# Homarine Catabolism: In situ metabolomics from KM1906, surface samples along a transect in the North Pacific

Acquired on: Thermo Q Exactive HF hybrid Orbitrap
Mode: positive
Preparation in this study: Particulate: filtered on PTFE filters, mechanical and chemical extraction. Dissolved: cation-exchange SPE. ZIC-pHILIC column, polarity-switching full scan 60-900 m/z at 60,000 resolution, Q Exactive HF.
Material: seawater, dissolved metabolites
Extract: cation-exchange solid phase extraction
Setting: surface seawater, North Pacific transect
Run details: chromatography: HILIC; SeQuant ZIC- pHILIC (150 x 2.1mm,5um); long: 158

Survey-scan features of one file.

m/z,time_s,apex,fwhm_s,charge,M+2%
105.070,980,1.8e4,65,-,-
418.896,980,1.5e4,5,-,-
232.114,980,1.4e4,95,-,-
195.088,980,1.4e4,32,-,-
289.248,980,1.4e4,35,-,-
185.154,982,1.7e4,167,-,-
460.855,982,1.7e4,48,-,-
136.076,982,1.6e4,100,-,-
74.061,983,6.2e4,539,-,-
620.781,983,1.7e4,8,-,-
203.934,983,1.7e4,32,-,-
656.845,983,1.5e4,100,-,-
373.950,984,1.6e4,14,-,-
107.061,984,1.4e4,13,-,-
478.866,985,5.8e4,180,-,-
139.050,985,1.5e4,8,-,-
216.160,988,1.6e4,26,-,-
346.982,988,1.4e4,21,-,-
600.850,989,2.3e4,179,-,-
84.058,989,1.8e4,23,-,-
124.041,989,1.6e4,15,-,-
93.070,990,1.5e4,90,-,-
77.039,991,4.1e4,27,-,-
244.933,991,3.5e4,171,-,-
500.891,991,2.1e4,69,-,-
159.065,991,2.0e4,57,-,-
318.939,992,4.0e4,124,-,-
384.403,992,1.6e4,36,-,-
320.969,992,1.4e4,12,-,-
77.039,995,4.1e4,15,-,-
401.887,996,6.6e4,180,-,-
313.984,996,3.0e4,54,-,-
202.933,996,2.0e4,44,-,-
100.040,996,1.8e4,252,-,-
395.920,997,5.0e4,105,-,-
124.041,997,2.1e4,16,-,-
212.165,997,1.7e4,55,-,-
111.117,998,1.4e4,38,-,-
266.955,1000,2.6e4,11,-,-
537.166,1000,1.5e4,6,-,-
501.887,1000,1.4e4,4,-,-
412.890,1000,1.5e4,7,-,-
502.881,1001,2.3e4,67,-,-
107.061,1001,1.6e4,10,-,-
93.041,1001,1.5e4,13,-,-
227.280,1002,1.7e4,31,-,-
195.088,1002,1.6e4,16,-,-
153.127,1002,1.4e4,51,-,-
99.067,1003,2.0e4,97,-,-
84.045,1003,1.7e4,43,-,-
129.091,1003,1.7e4,46,-,-
97.051,1003,1.6e4,30,-,-
560.814,1003,1.6e4,17,-,-
334.090,1004,2.3e4,61,-,-
166.065,1004,1.8e4,190,-,-
289.248,1004,1.7e4,30,-,-
379.902,1004,1.7e4,19,-,-
124.041,1004,1.7e4,20,-,-
217.950,1004,1.5e4,17,-,-
294.973,1005,1.8e4,69,-,-
229.199,1005,1.4e4,48,-,-
382.877,1006,6.2e4,184,-,-
397.916,1007,5.3e4,184,-,-
522.873,1007,2.3e4,85,-,-
333.056,1007,2.0e4,58,-,-
72.045,1007,1.6e4,59,-,-
580.860,1007,1.5e4,6,-,-
579.867,1007,1.5e4,12,-,-
212.212,1007,1.4e4,33,-,-
304.900,1009,4.3e4,180,-,-
620.782,1009,1.5e4,6,-,-
215.164,1010,1.4e4,61,-,-
344.892,1011,2.5e4,110,-,-
280.163,1011,1.6e4,19,-,-
506.853,1011,1.6e4,54,-,-
186.149,1012,2.1e4,175,-,-
179.064,1012,1.9e4,74,-,-
123.081,1012,1.5e4,54,-,-
418.895,1013,1.5e4,48,-,-
120.973,1015,3.1e4,122,-,-
127.087,1015,1.6e4,25,-,-
174.113,1017,1.7e4,179,-,-
315.301,1017,1.4e4,18,-,-
268.893,1018,3.8e4,69,-,-
378.863,1018,2.2e4,72,-,-
124.041,1018,1.9e4,20,-,-
228.105,1018,1.5e4,33,-,-
213.078,1018,1.5e4,31,-,-
164.930,1022,4.4e4,113,-,-
182.165,1022,1.5e4,28,-,-
456.883,1024,2.9e4,62,-,-
423.869,1024,1.7e4,76,-,-
227.281,1024,1.7e4,37,-,-
200.968,1024,1.6e4,43,-,-
452.881,1025,3.0e4,78,-,-
404.859,1025,2.1e4,42,-,-
101.080,1025,1.6e4,110,-,-
460.855,1025,1.6e4,42,-,-
556.843,1025,1.6e4,7,-,-
217.950,1025,1.4e4,13,-,-
298.903,1025,1.4e4,18,-,-
480.860,1026,1.6e4,48,-,-
252.046,1027,1.8e4,72,-,-
447.347,1027,1.5e4,39,-,-
242.955,1028,2.5e4,13,-,-
77.039,1029,3.8e4,39,-,-
179.011,1030,1.5e4,4,-,-
182.165,1030,1.4e4,24,-,-
375.938,1031,2.5e4,102,-,-
346.982,1031,1.5e4,10,-,-
195.122,1031,1.5e4,36,-,-
316.189,1032,1.6e4,43,-,-
211.170,1032,1.5e4,19,-,-
380.896,1032,1.4e4,10,-,-
189.114,1033,1.4e4,12,-,-
78.956,1034,3.5e4,189,-,-
399.891,1035,6.1e4,184,-,-
275.928,1035,2.5e4,53,-,-
89.060,1035,2.1e4,29,-,-
195.088,1035,1.6e4,44,-,-
82.053,1035,1.5e4,6,-,-
300.885,1036,4.2e4,186,-,-
477.869,1036,1.7e4,112,-,-
234.116,1036,1.6e4,5,-,-
373.949,1036,1.5e4,48,-,-
124.041,1039,1.9e4,24,-,-
73.077,1039,1.6e4,51,-,-
209.154,1041,1.5e4,60,-,-
379.902,1042,1.5e4,22,-,-
351.938,1043,2.1e4,19,-,-
604.821,1043,1.4e4,43,-,-
136.950,1046,4.1e4,169,-,-
218.936,1047,7.0e4,186,-,-
315.921,1047,2.3e4,98,-,-
129.957,1047,2.1e4,72,-,-
107.061,1047,2.0e4,8,-,-
186.912,1047,1.8e4,26,-,-
470.939,1047,1.7e4,11,-,-
421.873,1047,1.6e4,124,-,-
70.041,1047,1.5e4,14,-,-
321.914,1047,2.8e4,73,-,-
202.934,1047,1.6e4,43,-,-
108.045,1047,1.6e4,22,-,-
277.098,1048,2.2e4,56,-,-
230.916,1049,1.7e4,33,-,-
188.128,1050,2.1e4,98,-,-
280.900,1050,2.0e4,70,-,-
218.985,1050,1.4e4,30,-,-
140.959,1052,4.7e4,188,-,-
106.972,1052,1.9e4,38,-,-
374.904,1052,1.8e4,47,-,-
229.199,1052,1.5e4,15,-,-
242.907,1053,2.2e4,85,-,-
107.967,1053,1.7e4,186,-,-
297.961,1053,1.5e4,9,-,-
144.081,1053,1.5e4,16,-,-
240.919,1054,4.5e4,69,-,-
186.944,1054,3.2e4,50,-,-
381.881,1054,1.7e4,20,-,-
482.837,1055,2.4e4,23,-,-
304.937,1055,1.8e4,41,-,-
156.077,1055,1.5e4,20,-,-
142.948,1056,6.3e4,186,-,-
274.910,1056,2.4e4,69,-,-
157.123,1056,1.6e4,27,-,-
203.956,1057,7.0e4,187,-,-
220.925,1057,5.4e4,95,-,-
122.007,1057,3.5e4,107,-,-
208.935,1057,2.2e4,32,-,-
274.894,1057,1.9e4,35,-,-
462.147,1057,1.8e4,26,-,-
296.918,1058,1.9e4,69,-,-
340.349,1058,1.5e4,13,-,-
143.011,1059,1.7e4,80,-,-
227.285,1060,1.4e4,11,-,-
124.043,1061,1.6e4,7,-,-
185.154,1062,1.8e4,66,-,-
212.165,1062,1.6e4,41,-,-
77.039,1062,3.8e4,20,-,-
124.041,1062,1.5e4,21,-,-
369.861,1064,2.7e4,25,-,-
368.827,1064,1.6e4,8,-,-
590.716,1065,3.0e4,10,-,-
640.787,1065,2.7e4,6,-,-
495.849,1065,2.2e4,16,-,-
384.830,1066,3.6e4,22,-,-
286.875,1066,2.6e4,21,-,-
384.403,1066,1.5e4,53,-,-
539.843,1066,1.5e4,13,-,-
133.101,1066,1.4e4,8,-,-
484.833,1066,1.4e4,7,-,-
382.889,1067,6.1e4,19,-,-
520.356,1067,2.5e4,19,-,-
182.165,1067,1.9e4,34,-,-
579.781,1067,1.8e4,10,-,-
591.810,1067,1.7e4,11,-,-
329.928,1067,1.6e4,6,-,-
227.201,1067,1.5e4,18,-,-
278.862,1068,6.2e4,15,-,-
547.846,1068,3.9e4,15,-,-
